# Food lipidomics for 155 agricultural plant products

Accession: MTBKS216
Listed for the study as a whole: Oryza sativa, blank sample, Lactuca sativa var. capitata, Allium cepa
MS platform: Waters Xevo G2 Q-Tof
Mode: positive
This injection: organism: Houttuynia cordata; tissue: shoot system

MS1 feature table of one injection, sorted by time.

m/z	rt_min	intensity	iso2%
111.097	12.98	3.0e2	-
188.959	13.00	1.1e3	-
152.079	13.00	3.0e2	-
171.156	13.00	2.7e2	-
190.959	13.02	9.0e2	-
129.105	13.02	4.5e2	-
125.111	13.03	3.9e2	-
186.046	13.03	6.2e2	-
200.061	13.03	5.8e2	-
215.021	13.03	3.0e2	-
167.012	13.05	3.6e2	-
171.149	13.05	5.9e2	-
129.101	13.07	7.9e2	-
181.032	13.08	4.5e2	-
118.090	13.09	4.0e2	-
200.060	13.09	4.0e2	-
149.932	13.11	9.8e2	-
190.958	13.11	9.7e2	-
171.152	13.11	9.5e2	-
197.001	13.12	3.0e2	-
183.153	13.13	5.0e2	-
186.045	13.13	3.8e2	-
111.092	13.14	3.5e2	-
188.956	13.14	7.6e2	-
129.102	13.14	3.1e2	-
207.158	13.14	2.9e2	-
118.087	13.15	4.9e2	-
149.932	13.17	9.1e2	-
139.043	13.17	4.3e2	-
171.148	13.18	6.9e2	-
129.105	13.18	3.0e2	-
147.934	13.19	8.5e2	-
170.136	13.19	7.7e2	-
171.154	13.20	7.7e2	-
167.010	13.20	3.3e2	-
200.055	13.20	3.0e2	-
171.144	13.20	3.0e2	-
144.983	13.21	7.5e2	-
111.095	13.21	3.4e2	-
113.073	13.22	5.8e2	-
149.926	13.22	7.2e2	-
149.024	13.23	2.8e2	-
149.932	13.28	9.3e2	-
146.981	13.28	6.7e2	-
147.929	13.29	7.0e2	-
171.152	13.30	5.5e2	-
170.126	13.31	4.8e2	-
171.149	13.32	7.0e2	-
391.280	13.32	2.8e2	-
118.087	13.34	3.4e2	-
171.136	13.35	2.9e2	-
170.134	13.37	4.9e2	-
188.960	13.39	1.1e3	-
215.020	13.39	4.8e2	-
190.957	13.39	7.1e2	-
146.972	13.39	4.7e2	-
103.954	13.39	3.8e2	-
196.999	13.40	3.8e2	-
129.102	13.40	3.8e2	-
170.129	13.41	6.9e2	-
182.982	13.42	3.1e2	-
155.972	13.43	2.7e2	-
188.955	13.45	6.1e2	-
171.137	13.46	4.4e2	-
190.957	13.46	9.2e2	-
146.981	13.48	1.0e3	-
144.982	13.51	1.5e3	-
146.981	13.52	7.8e2	-
197.001	13.56	3.1e2	-
114.092	13.57	3.4e2	-
113.072	13.58	3.0e2	-
171.138	13.59	3.0e2	-
207.154	13.60	3.9e2	-
122.071	13.62	6.4e2	-
170.129	13.63	9.6e2	-
188.953	13.63	6.3e2	-
197.000	13.64	6.0e2	-
190.956	13.65	5.1e2	-
155.970	13.68	4.2e2	-
188.957	13.71	1.1e3	-
128.108	13.71	3.0e2	-
155.975	13.72	4.4e2	-
182.982	13.75	3.1e2	-
196.998	13.75	4.5e2	-
207.156	13.76	2.9e2	-
103.955	13.76	3.1e2	-
114.088	13.77	7.1e2	-
170.130	13.77	7.1e2	-
144.983	13.78	1.3e3	-
197.003	13.80	4.4e2	-
190.958	13.81	1.2e3	-
251.189	13.82	3.6e2	-
111.090	13.82	3.0e2	-
169.129	13.82	2.9e2	-
131.105	13.84	5.1e2	-
111.089	13.84	2.8e2	-
149.020	13.85	6.8e2	-
215.022	13.85	2.8e2	-
190.960	13.86	9.2e2	-
149.929	13.87	1.0e3	-
171.142	13.87	7.5e2	-
170.127	13.87	4.3e2	-
144.984	13.88	7.1e2	-
190.955	13.89	6.8e2	-
129.102	13.89	3.2e2	-
196.997	13.90	4.0e2	-
171.149	13.90	8.6e2	-
188.958	13.91	1.4e3	-
146.984	13.92	5.2e2	-
149.933	13.93	9.5e2	-
170.130	13.93	6.7e2	-
129.102	13.93	3.0e2	-
146.981	13.94	6.1e2	-
171.145	13.94	4.6e2	-
169.131	13.96	7.5e2	-
146.985	13.96	5.0e2	-
199.177	13.97	2.8e2	-
118.087	13.97	3.1e2	-
149.022	13.99	2.7e2	-
196.998	14.00	3.7e2	-
170.131	14.02	6.4e2	-
190.958	14.03	9.0e2	-
188.960	14.04	9.5e2	-
172.151	14.06	2.9e2	-
103.956	14.06	2.7e2	-
128.109	14.06	3.8e2	-
169.132	14.06	3.3e2	-
188.952	14.08	6.6e2	-
144.983	14.08	1.3e3	-
190.952	14.08	5.6e2	-
170.123	14.08	4.2e2	-
170.130	14.10	5.0e2	-
190.962	14.12	6.2e2	-
171.150	14.13	7.3e2	-
279.098	14.13	3.0e2	-
190.959	14.15	1.1e3	-
207.154	14.15	3.1e2	-
147.932	14.16	9.5e2	-
188.955	14.17	8.9e2	-
146.981	14.17	5.8e2	-
170.130	14.17	6.7e2	-
197.005	14.19	3.3e2	-
149.932	14.19	1.0e3	-
183.141	14.19	3.4e2	-
188.958	14.21	7.2e2	-
111.090	14.24	3.0e2	-
197.000	14.26	3.1e2	-
165.062	14.26	3.0e2	-
144.983	14.26	9.6e2	-
182.984	14.27	3.0e2	-
129.104	14.28	3.3e2	-
128.109	14.28	4.6e2	-
171.147	14.29	6.0e2	-
171.133	14.30	3.4e2	-
171.155	14.31	3.7e2	-
188.963	14.32	4.2e2	-
171.151	14.36	6.8e2	-
182.985	14.37	3.6e2	-
111.093	14.38	2.8e2	-
155.970	14.38	4.6e2	-
128.108	14.40	3.7e2	-
188.958	14.40	8.2e2	-
170.131	14.41	6.7e2	-
122.072	14.41	3.5e2	-
113.070	14.43	3.0e2	-
197.004	14.43	3.4e2	-
169.131	14.44	3.8e2	-
155.975	14.44	3.2e2	-
171.131	14.46	2.7e2	-
190.961	14.48	4.4e2	-
